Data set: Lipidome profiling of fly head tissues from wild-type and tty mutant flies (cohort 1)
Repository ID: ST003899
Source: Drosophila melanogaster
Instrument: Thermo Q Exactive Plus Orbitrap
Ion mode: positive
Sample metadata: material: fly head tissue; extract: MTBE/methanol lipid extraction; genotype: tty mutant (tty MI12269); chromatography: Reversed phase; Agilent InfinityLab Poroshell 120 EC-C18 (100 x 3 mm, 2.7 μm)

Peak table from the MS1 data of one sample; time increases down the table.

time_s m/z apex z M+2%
899 407.283 9.6e4 - -
899 535.884 7.4e4 - -
899 982.277 7.2e4 - -
900 411.347 1.0e5 - -
900 633.581 7.2e4 - -
900 794.687 6.3e5 - -
900 746.593 4.6e5 1 -
900 1013.834 1.0e5 - -
900 827.716 9.3e4 - -
900 505.534 9.2e4 - -
900 331.284 7.6e4 - -
900 423.347 7.6e4 - -
900 692.618 6.8e4 - -
901 832.702 8.1e5 - -
901 949.826 4.0e5 - -
901 839.753 2.1e5 - -
901 880.760 1.4e5 - -
901 777.679 1.3e5 - -
901 699.553 1.2e5 - -
901 932.791 9.3e4 - -
901 534.452 9.0e4 - -
901 846.695 8.2e4 - -
901 531.890 7.2e4 - -
901 568.566 6.5e4 - -
901 820.702 5.5e5 - -
901 642.604 5.2e5 1 -
901 583.566 2.3e5 - -
901 315.122 2.3e5 - -
901 754.682 2.0e5 - -
901 838.534 1.5e5 1 -
901 621.974 1.5e5 - -
901 723.596 1.1e5 - -
901 712.609 8.8e4 - -
901 765.578 8.2e4 - -
902 460.363 1.9e5 - -
902 852.765 1.9e5 - -
902 872.710 1.3e5 - -
902 845.681 6.9e4 - -
902 797.785 4.6e5 - -
902 950.829 1.4e5 - -
